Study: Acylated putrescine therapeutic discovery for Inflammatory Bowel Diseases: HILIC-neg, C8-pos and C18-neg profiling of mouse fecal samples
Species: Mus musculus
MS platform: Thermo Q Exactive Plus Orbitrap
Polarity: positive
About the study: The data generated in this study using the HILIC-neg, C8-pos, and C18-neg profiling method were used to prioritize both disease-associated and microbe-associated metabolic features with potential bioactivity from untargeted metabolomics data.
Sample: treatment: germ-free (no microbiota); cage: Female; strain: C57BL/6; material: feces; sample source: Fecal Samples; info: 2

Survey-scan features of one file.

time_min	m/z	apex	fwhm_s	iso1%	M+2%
7.38	512.446	3.6e5	4	37	-
7.38	516.638	3.5e5	7	-	-
7.38	527.394	3.4e5	7	-	-
7.38	789.904	3.3e5	6	65	-
7.38	790.573	3.1e5	7	-	-
7.38	516.388	3.1e5	5	61	-
7.38	804.580	2.4e5	8	140	-
7.39	697.849	6.8e5	9	-	-
7.39	597.188	4.9e5	9	44	-
7.39	431.352	2.8e5	4	37	-
7.39	597.439	4.1e5	6	-	-
7.39	650.358	3.5e5	5	81	-
7.40	354.373	2.6e5	4	27	-
7.40	682.505	1.1e6	9	106	-
7.40	366.139	6.6e5	4	19	-
7.40	668.832	5.3e5	7	-	-
7.40	687.361	2.2e5	5	44	-
7.41	608.465	9.5e5	4	40	8
7.41	790.239	4.6e5	8	-	-
7.41	775.229	4.5e5	6	-	-
7.41	685.465	2.5e5	4	-	-
7.42	566.418	3.6e5	4	-	-
7.42	663.483	4.2e5	4	46	-
7.42	645.472	2.6e5	3	38	-
7.42	666.731	2.2e5	7	46	-
7.42	775.563	5.2e5	7	86	-
7.43	369.352	1.2e6	4	30	-
7.43	586.181	5.9e5	7	41	-
7.43	760.553	5.4e5	8	127	-
7.43	655.724	2.6e5	8	-	-
7.43	453.351	2.5e5	4	38	-
7.43	575.175	5.6e5	7	39	-
7.44	575.426	4.7e5	7	-	-
7.44	586.432	3.8e5	8	-	-
7.44	992.727	2.5e5	9	116	-
7.44	505.382	2.3e5	6	-	-
7.45	745.878	6.9e5	8	-	-
7.45	544.509	2.3e5	3	42	-
7.45	761.557	2.2e5	7	-	-
7.46	667.829	1.3e6	9	-	-
7.46	653.823	1.0e6	9	-	-
7.46	631.493	4.0e5	6	-	-
7.46	797.716	2.7e5	3	63	-
7.46	706.598	2.5e5	6	-	-
7.46	650.535	6.9e5	9	56	12
7.46	574.924	4.8e5	6	24	-
7.46	970.714	3.4e5	9	105	-
7.46	746.881	3.1e5	6	-	-
7.46	648.520	2.7e5	5	-	-
7.46	644.467	2.6e5	8	109	-
7.46	634.427	2.6e5	4	40	-
7.46	580.530	2.6e5	4	41	-
7.46	691.836	2.2e5	9	110	-
7.47	563.917	4.9e5	7	87	-
7.47	746.213	8.3e5	7	73	-
7.47	552.911	5.2e5	8	74	-
7.47	644.718	4.9e5	7	-	-
7.48	553.390	1.0e6	4	36	-
7.48	564.168	5.9e5	7	-	-
7.48	655.492	5.1e5	8	-	-
7.48	654.157	4.7e5	9	-	-
7.48	639.482	4.5e5	8	-	-
7.48	948.701	3.8e5	9	-	-
7.48	732.206	3.5e5	7	-	-
7.49	633.711	4.1e5	7	44	-
7.49	633.460	3.4e5	6	29	-
7.49	553.663	2.2e5	6	-	-
7.49	1099.710	7.8e5	4	-	-
7.50	927.691	5.0e5	9	-	-
7.50	949.203	4.1e5	8	-	-
7.50	471.383	2.6e5	4	31	-
7.50	731.203	7.6e5	9	-	-
7.50	731.872	7.3e5	8	-	-
7.50	622.955	4.2e5	6	-	-
7.51	639.147	1.0e6	9	-	-
7.51	716.527	9.5e5	9	136	-
7.51	553.162	5.8e5	8	-	-
7.51	949.704	2.8e5	8	62	-
7.51	809.920	2.7e5	6	-	-
7.51	731.537	9.8e5	8	-	-
7.51	542.155	6.1e5	6	-	-
7.51	541.904	4.9e5	7	74	-
7.51	622.454	4.0e5	6	-	-
7.51	633.962	3.5e5	8	-	-
7.51	809.252	3.3e5	7	-	-
7.51	823.927	2.3e5	7	118	-
7.53	657.593	7.8e5	3	40	8
7.53	717.196	7.5e5	8	-	-
7.53	624.806	6.1e5	9	-	-
7.53	622.705	4.6e5	7	-	-
7.53	531.149	4.1e5	9	44	-
7.53	717.531	3.8e5	8	-	-
7.53	926.688	7.6e5	11	-	-
7.53	575.486	7.1e5	8	-	-
7.53	569.385	7.0e5	5	38	-
7.53	600.942	5.1e5	6	-	-
7.53	611.448	4.8e5	6	-	-
7.53	406.376	3.7e5	3	-	-
7.53	579.438	2.6e5	16	33	-
7.53	656.495	2.6e5	8	-	-
7.54	701.852	1.1e6	9	115	-
7.54	451.376	1.1e6	4	27	-
7.54	446.420	9.5e5	3	-	-
7.54	611.698	5.2e5	7	45	-
7.54	615.498	6.3e5	5	46	-
7.55	405.373	1.2e6	4	-	-
7.55	429.394	6.9e5	4	27	-
7.55	530.898	4.4e5	6	15	-
7.55	444.420	8.6e5	3	36	-
7.55	927.189	7.9e5	10	-	-
7.55	395.367	6.9e5	3	31	-
7.55	449.375	5.7e5	3	26	-
7.55	794.576	4.6e5	6	124	-
7.55	809.586	4.0e5	7	20	-
7.55	447.424	3.0e5	4	-	-
7.55	1038.657	2.9e5	3	56	-
7.55	1021.748	2.5e5	7	-	-
7.55	520.393	2.4e5	6	-	-
7.55	542.656	2.3e5	6	-	-
7.55	611.949	3.6e5	7	-	-
7.55	427.378	3.3e5	4	29	-
7.56	600.692	5.6e5	7	45	-
7.56	702.855	4.6e5	9	-	-
7.56	780.904	2.6e5	7	-	-
7.56	670.235	2.4e5	6	-	-
7.57	567.421	7.6e5	10	-	-
7.57	402.394	6.8e5	4	24	-
7.57	653.454	3.9e5	5	49	-
7.57	591.417	3.6e5	5	45	-
7.57	520.142	3.5e5	6	-	-
7.57	659.228	3.0e5	9	-	-
7.57	407.350	4.5e5	4	32	-
7.57	1022.250	2.4e5	8	31	-
7.58	779.901	4.5e5	8	-	-
7.58	687.176	1.3e6	9	-	-
7.59	589.685	5.8e5	8	-	-
7.59	780.235	6.0e5	8	71	-
7.60	544.509	8.5e5	4	38	9
7.60	688.180	4.2e5	10	-	-
7.60	589.434	4.6e5	9	100	-
7.60	648.473	2.8e5	7	-	-
7.61	673.170	1.0e6	10	8	-
7.61	765.225	6.0e5	8	132	-
7.61	578.428	5.5e5	7	86	-
7.61	626.535	5.1e5	7	37	-
7.61	750.550	7.3e5	9	129	-
7.61	631.491	5.6e5	5	49	-
7.61	1000.237	2.9e5	9	71	-
7.61	590.187	2.7e5	7	-	-
7.61	509.135	2.4e5	7	-	-
7.62	640.588	1.1e6	4	45	13
7.62	578.679	7.5e5	7	35	-
7.62	610.577	4.0e5	4	43	-
7.62	519.891	3.0e5	9	-	-
7.62	647.971	2.8e5	6	-	-
7.62	567.672	6.3e5	8	-	-
7.62	648.222	3.3e5	9	-	-
7.63	567.923	4.4e5	9	-	-
7.63	637.215	4.2e5	9	-	-
7.63	751.219	5.9e5	9	-	-
7.63	751.553	3.1e5	8	-	-
7.63	999.735	2.7e5	8	-	-
7.63	557.167	2.3e5	9	-	-
7.63	659.164	2.2e5	8	-	-
7.63	766.229	2.8e5	7	-	-
7.64	977.722	3.4e5	8	103	-
7.64	641.353	3.2e5	4	70	-
7.64	366.139	4.3e5	4	15	-
7.65	556.530	3.6e5	3	39	-
7.65	387.362	3.3e5	4	30	-
7.65	409.344	3.3e5	4	30	-
7.66	556.666	6.7e5	9	-	-
7.66	556.415	5.7e5	7	-	-
7.66	636.964	2.7e5	8	37	-
7.66	487.378	2.6e5	4	42	-
7.66	828.599	2.4e5	8	-	-
7.66	843.609	2.4e5	8	-	-
7.67	395.367	4.9e5	5	33	-
7.67	681.577	3.6e5	4	45	-
7.67	568.174	2.7e5	8	-	-
7.67	735.875	8.8e5	9	132	-
7.67	956.210	7.3e5	11	-	-
7.67	467.366	2.7e5	3	33	-
7.67	610.380	2.4e5	5	-	-
7.67	721.534	1.3e6	9	-	-
7.67	956.712	4.1e5	9	-	-
7.68	383.367	1.2e6	4	31	-
7.68	637.466	4.0e5	6	-	-
7.68	828.933	3.7e5	7	-	-
7.68	615.202	6.7e5	7	-	-
7.68	626.209	5.6e5	8	44	-
7.68	625.958	4.2e5	7	103	-
7.69	545.408	5.5e5	8	-	-
7.69	614.951	5.0e5	6	-	-
7.69	556.916	4.4e5	9	-	-
7.69	644.154	7.5e5	10	-	-
7.70	534.903	3.4e5	8	-	-
7.70	721.199	1.2e6	9	35	-
7.70	707.193	1.1e6	8	-	-
7.70	678.508	3.9e5	9	34	-
7.70	604.697	2.8e5	8	-	-
7.70	684.745	2.3e5	7	44	-
7.71	572.525	9.1e5	4	42	9
7.71	721.868	8.9e5	7	-	-
7.71	423.381	7.8e5	4	27	-
7.71	418.425	6.9e5	3	28	-
7.71	955.709	6.6e5	10	-	-
7.71	545.659	6.6e5	8	-	-
7.71	401.399	6.2e5	3	30	-
7.71	615.453	5.2e5	5	-	-
7.71	799.248	5.2e5	6	-	-
7.71	799.917	4.4e5	8	-	-
7.71	813.923	3.1e5	8	158	-
7.71	615.704	2.5e5	7	-	-
7.71	545.910	4.9e5	7	-	-
7.71	814.927	2.2e5	7	-	-
7.71	604.446	5.0e5	9	-	-
7.72	799.582	5.9e5	7	19	-
7.72	1050.769	2.6e5	6	55	-
7.72	546.161	2.5e5	9	-	-
7.72	535.154	2.4e5	9	-	-
7.72	1081.699	1.2e6	3	58	22
7.72	438.347	1.2e6	4	30	-
7.72	431.352	8.0e5	5	38	-
7.72	578.510	3.3e5	6	46	-
7.72	884.543	3.0e5	7	-	-
7.72	594.582	2.3e5	5	-	-
7.73	1040.673	7.9e5	4	64	24
7.73	534.402	5.9e5	7	-	-
7.73	785.242	5.7e5	7	-	-
7.73	603.945	5.1e5	9	-	-
7.73	707.527	5.0e5	8	-	-
7.73	447.383	4.7e5	5	36	-
7.73	523.646	4.5e5	7	-	-
7.73	814.592	4.3e5	7	-	-
7.73	523.395	4.0e5	7	-	-
7.73	673.739	3.7e5	3	-	-
7.73	529.353	3.3e5	1	34	-
7.73	662.983	2.9e5	6	-	-
7.73	397.346	2.6e5	5	-	-
7.73	696.665	2.4e5	4	46	-
7.73	593.189	7.8e5	7	-	-
7.73	784.573	5.7e5	7	138	-
7.73	534.652	5.6e5	8	-	-
7.73	591.498	2.9e5	8	-	-
7.73	451.334	2.7e5	5	40	55
7.73	673.989	2.3e5	5	-	-
7.74	1028.756	2.8e5	7	98	-
7.74	1051.271	2.4e5	8	-	-
7.74	604.195	6.8e5	7	-	-
7.74	847.730	4.3e5	3	59	24
7.74	785.576	3.0e5	7	-	-
7.74	707.861	2.8e5	6	-	-
7.74	730.866	2.6e5	1	-	-
7.74	1029.759	2.2e5	5	-	-
7.75	648.442	5.8e5	5	46	-
7.75	523.897	3.6e5	5	-	-
7.75	800.251	2.6e5	6	-	-
7.75	750.712	2.4e5	5	-	-
7.75	593.690	3.6e5	6	-	-
7.75	444.419	7.4e5	16	35	-
7.76	769.897	7.4e5	8	120	-
7.76	592.938	6.3e5	7	105	-
7.76	581.931	5.8e5	8	30	-
7.76	692.517	1.1e6	8	-	-
7.76	692.852	5.6e5	9	-	-
7.76	651.726	4.1e5	7	-	-
7.76	651.976	3.5e5	8	-	-
7.76	1006.742	2.9e5	9	86	-
7.77	449.396	1.1e6	4	27	-
7.77	582.182	8.6e5	8	43	-
7.77	444.441	8.2e5	3	29	-
7.77	678.176	6.4e5	9	-	-
7.77	502.446	2.8e5	4	41	-
7.78	640.970	4.5e5	8	-	-
7.78	740.522	8.6e5	4	44	17
7.78	755.221	7.7e5	10	-	-
7.78	427.414	4.2e5	4	35	-
7.78	662.732	3.4e5	7	-	-
7.78	589.447	3.1e5	4	-	-
7.78	507.402	2.7e5	4	34	-
7.79	755.890	7.2e5	9	-	-
7.79	677.842	1.1e6	10	-	-
7.79	847.946	2.3e5	8	116	-
7.79	570.925	6.5e5	7	105	-
7.79	582.433	5.7e5	8	-	-
7.79	640.468	4.1e5	8	-	-
7.80	666.603	7.9e5	5	47	13
7.80	640.719	5.3e5	9	47	-
7.80	522.597	4.8e5	4	45	-
7.80	1007.245	3.9e5	9	-	-
7.80	663.835	3.0e5	9	-	-
7.80	755.556	9.5e5	10	-	-
7.81	651.475	2.9e5	7	-	-
7.81	571.176	7.8e5	8	44	-
7.81	833.605	3.3e5	9	-	-
7.82	560.420	5.8e5	7	-	-
7.82	756.225	3.9e5	7	-	-
7.82	879.623	2.7e5	6	-	-
7.82	740.547	7.9e5	10	-	-
7.82	540.535	5.6e5	4	40	-
7.82	629.963	4.1e5	9	-	-
7.82	409.346	2.6e5	5	32	-
7.83	740.881	1.1e6	9	77	-
7.83	663.501	9.2e5	8	-	-
7.83	559.918	6.6e5	10	17	-
7.83	984.730	5.5e5	10	104	-
7.83	878.619	5.2e5	6	-	-
7.83	629.461	5.0e5	7	-	-
7.83	833.939	2.8e5	8	-	-
7.84	560.169	8.1e5	7	38	-
7.84	629.712	6.0e5	6	41	-
7.84	833.270	2.4e5	8	-	-
7.84	618.706	6.7e5	7	-	-
7.84	548.912	5.1e5	8	-	-
7.84	486.432	2.9e5	4	-	-
7.85	718.582	7.5e5	5	45	-
7.85	727.208	2.5e5	5	-	-
7.85	618.455	4.9e5	10	111	-
7.86	819.264	3.4e5	10	-	-
7.86	549.664	2.4e5	6	-	-
7.86	725.871	1.1e6	9	128	-
7.87	409.383	7.5e5	5	34	-
7.87	549.413	5.0e5	8	-	-
7.87	425.398	4.6e5	6	-	-
7.87	449.375	3.9e5	10	38	-
7.87	549.163	6.9e5	8	-	-
7.87	1058.278	2.7e5	7	-	-
7.87	676.992	2.2e5	5	-	-
7.87	803.920	4.8e5	9	130	-
7.88	650.535	7.6e5	4	-	-
7.88	790.247	2.9e5	7	-	-
7.88	581.454	1.2e6	8	40	-
7.88	596.693	7.7e5	7	53	-
7.88	818.595	3.1e5	8	159	-
7.88	619.207	2.6e5	7	-	-
7.88	594.506	2.2e5	3	43	-
7.89	607.950	5.9e5	6	-	-
7.89	538.156	5.5e5	8	-	-
7.89	537.905	5.2e5	7	74	-
7.89	607.699	7.9e5	7	43	-
7.89	596.442	6.9e5	7	20	-
7.89	775.572	3.8e5	8	-	-
7.89	651.538	3.3e5	4	-	-
7.89	677.242	2.7e5	7	-	-
7.89	655.731	2.4e5	7	-	-
7.89	666.737	2.3e5	6	-	-
7.90	572.525	8.4e5	4	43	9
7.90	666.487	3.0e5	6	-	-
7.90	711.195	1.4e6	9	120	-
7.90	585.686	8.5e5	8	41	-
7.90	706.598	7.8e5	4	46	14
7.90	401.378	7.7e5	3	33	-
7.90	585.435	6.5e5	8	93	-
7.90	607.449	6.0e5	7	-	-
7.90	789.244	5.6e5	9	129	-
7.90	423.360	3.9e5	4	-	-
7.90	427.393	2.7e5	5	30	-
7.90	701.559	2.5e5	5	53	-
7.90	697.858	2.4e5	9	-	-
7.90	418.404	2.2e5	3	-	-
7.91	596.943	5.4e5	9	-	-
7.91	617.513	4.5e5	3	41	-
7.91	666.236	4.0e5	7	-	-
7.91	527.150	3.8e5	6	32	-
7.91	652.551	3.3e5	5	65	-
7.91	775.238	6.6e5	9	-	-
7.91	699.592	5.3e5	7	50	-
7.91	526.899	3.6e5	8	64	-
7.91	671.560	3.1e5	4	58	-
7.91	665.985	2.8e5	6	-	-
7.91	705.522	2.5e5	4	78	-
7.92	721.585	1.1e6	4	-	-
7.92	774.569	7.6e5	8	-	-
7.92	1083.715	4.8e5	3	65	-
7.92	654.978	4.2e5	6	107	-
7.92	554.514	3.8e5	7	-	-
7.92	704.521	2.4e5	7	-	-
7.92	1035.763	2.6e5	7	96	-
7.93	701.607	4.9e5	4	48	-
7.93	644.724	2.6e5	6	-	-
7.93	592.686	2.3e5	4	-	-
7.93	559.472	8.2e5	6	35	-
7.93	697.523	5.7e5	7	-	-
7.93	437.375	5.5e5	5	35	-
7.93	279.232	5.2e5	7	-	-
7.93	1014.252	4.8e5	11	-	-
7.93	480.386	4.7e5	3	-	-
7.93	722.590	4.4e5	3	-	-
7.93	676.170	3.6e5	4	111	-
7.93	690.844	2.7e5	4	127	-
7.93	432.419	2.4e5	4	-	-
7.94	774.903	9.6e5	8	-	-
7.94	495.398	3.6e5	3	42	-
7.94	486.452	2.2e5	5	32	-
7.94	602.512	3.3e5	4	42	-
7.95	425.378	7.5e5	5	33	-
7.95	760.897	5.2e5	7	-	-
7.95	628.551	3.8e5	3	41	-
7.95	852.952	2.7e5	9	-	-
